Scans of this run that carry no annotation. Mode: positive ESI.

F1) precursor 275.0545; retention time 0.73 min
53.039 2
59.061 100
60.065 3
85.956 2
88.113 4
90.977 6
95.050 6
105.045 3
121.071 3
141.001 14
148.077 3
158.027 11
158.947 20
176.200 3
176.959 2
192.993 3
211.003 3
214.089 6
217.001 34
217.974 4
218.154 3
245.040 3

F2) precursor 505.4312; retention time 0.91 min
59.061 100
73.021 2
91.929 4
97.055 3
97.913 2
102.128 4
126.038 3
142.836 3
143.867 2
170.018 3
254.879 3
413.664 3
454.030 3

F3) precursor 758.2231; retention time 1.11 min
58.927 6
73.047 36
91.058 78
91.929 15
149.046 12
167.055 56
184.075 19
220.138 6
225.043 30
239.095 26
281.051 10
283.032 7
285.010 10
299.062 100
300.064 9
344.976 13
355.070 9
359.028 35
360.032 8
415.036 8
429.090 11
503.107 25

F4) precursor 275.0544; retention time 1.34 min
59.061 100
88.112 4
90.977 4
91.931 3
95.049 3
126.128 4
141.000 16
158.027 16
158.948 16
215.975 3
217.000 32
244.248 3
253.122 2

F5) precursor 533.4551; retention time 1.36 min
54.976 2
56.983 3
88.113 25
110.111 2
126.980 3
181.949 3
187.798 2
218.966 3
533.455 100

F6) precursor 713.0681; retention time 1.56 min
50.902 3
71.038 21
88.064 20
90.061 3
90.893 3
91.931 7
177.044 93
179.041 100
181.038 21
283.050 30
285.047 84
285.076 6
287.045 40
336.054 20
338.051 58
340.048 47
342.045 12
391.054 20
393.052 19
446.051 4
605.141 4
625.530 3

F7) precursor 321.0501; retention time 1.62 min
55.055 3
71.050 4
83.050 45
113.000 21
127.016 22
165.031 20
171.055 2
174.076 6
179.047 4
195.042 100
196.045 5
203.082 3
249.087 2
321.050 38

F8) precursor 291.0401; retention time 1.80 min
55.055 6
69.034 3
71.050 11
83.050 45
84.053 4
97.005 7
101.060 5
113.000 63
117.010 28
127.016 23
135.021 5
147.021 12
165.031 32
188.071 5
195.042 34
213.052 100
214.056 5
216.066 7
259.013 64
260.016 4
273.029 3
291.040 28

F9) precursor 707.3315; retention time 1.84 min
59.061 7
152.071 5
192.066 2
194.081 7
210.112 3
253.095 3
329.149 3
373.139 21
373.178 3
388.163 18
389.164 3
403.187 100
404.191 16
492.214 19
493.220 4
524.240 18
525.242 4
555.259 9
556.265 9
557.266 2
611.247 6
643.277 3

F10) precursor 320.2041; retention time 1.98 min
59.061 1
75.045 1
292.172 1
304.173 1
305.181 2
320.204 100

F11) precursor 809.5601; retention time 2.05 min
59.061 100
91.932 10
184.073 5
252.297 2
280.108 2
434.312 66
435.315 12
437.192 11
438.197 9
517.151 2

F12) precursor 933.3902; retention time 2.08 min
189.031 4
323.139 3
437.194 7
438.197 3
487.163 4
517.174 12
518.177 12
519.189 100
520.192 13

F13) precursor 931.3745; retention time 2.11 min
437.194 14
438.196 2
517.173 100
518.177 14

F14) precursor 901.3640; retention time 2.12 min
437.194 11
438.197 3
487.163 100
488.166 12

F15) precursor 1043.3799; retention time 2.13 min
127.016 5
249.050 2
517.173 100
518.176 12
549.199 72
550.203 10

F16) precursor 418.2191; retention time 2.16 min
91.055 3
107.086 3
119.086 100
120.089 70
121.092 19
135.081 3
136.084 3
189.031 5
245.094 4

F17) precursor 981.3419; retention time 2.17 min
195.042 2
487.163 46
488.166 7
517.173 100
518.177 17
519.187 4

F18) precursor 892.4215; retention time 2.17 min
91.930 2
184.073 2
398.242 100
399.245 16
517.174 58
518.177 7

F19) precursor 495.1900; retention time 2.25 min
55.022 4
55.055 5
57.071 4
71.050 3
83.050 51
91.930 3
113.000 13
127.016 8
147.117 4
165.032 16
179.047 4
181.026 20
189.032 16
195.042 100
196.046 3
227.048 5
245.095 5
313.120 14
369.183 9
439.129 38
440.132 8
495.191 83

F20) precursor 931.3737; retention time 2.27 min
437.194 13
438.195 3
517.173 100
518.177 16

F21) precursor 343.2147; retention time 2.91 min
59.061 100
89.060 2
301.141 36
302.145 19
303.146 2

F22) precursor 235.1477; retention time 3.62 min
91.929 4
109.959 2
118.123 13
159.065 18
194.155 7
220.125 100
221.128 14
235.148 85

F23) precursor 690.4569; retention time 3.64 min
57.071 5
59.061 5
95.086 7
109.029 4
119.086 3
127.039 3
161.133 4
179.143 5
188.083 3
203.107 16
259.169 100
260.173 12
673.281 2

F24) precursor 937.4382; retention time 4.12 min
66.934 2
91.930 4
99.994 3
104.107 4
166.865 3
186.141 3
239.871 2
300.148 3
301.142 99
302.144 5
330.285 3
403.397 3
659.289 100
660.297 22

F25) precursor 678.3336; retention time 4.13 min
57.071 17
83.050 25
91.055 4
141.070 4
147.117 25
151.016 3
159.080 4
163.015 4
175.015 4
227.047 4
239.047 9
337.024 56
338.027 4
393.086 27
413.054 3
469.118 12
525.180 44
526.184 8
581.243 72
582.247 17
637.305 100
638.309 26

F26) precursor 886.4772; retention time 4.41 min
86.097 3
91.933 15
184.074 25
202.123 2
216.139 6
218.154 100
219.158 10
669.328 10

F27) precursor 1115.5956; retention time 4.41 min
184.074 4
673.616 2
691.313 100
692.318 71
693.323 16

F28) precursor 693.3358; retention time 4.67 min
59.061 100
73.029 4
91.929 4
91.934 3
94.937 2
109.029 10
160.092 3
184.073 3
206.941 3
239.839 3
288.339 3
403.491 3
491.043 3
693.330 41

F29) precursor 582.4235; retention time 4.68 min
59.061 3
60.082 3
73.029 4
86.097 14
88.113 2
89.060 3
125.000 7
184.074 100
185.077 3
524.372 25
525.373 4

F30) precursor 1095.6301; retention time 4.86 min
86.097 4
91.930 2
184.073 10
427.304 100
428.307 13
691.315 40
692.319 11

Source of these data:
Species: Homo sapiens
Instrument: Q-Exactive
Preparation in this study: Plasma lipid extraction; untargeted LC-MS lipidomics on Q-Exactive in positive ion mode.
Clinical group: normal control
Method: positive mode LC-MS, Q-Exactive
Material: plasma
Title: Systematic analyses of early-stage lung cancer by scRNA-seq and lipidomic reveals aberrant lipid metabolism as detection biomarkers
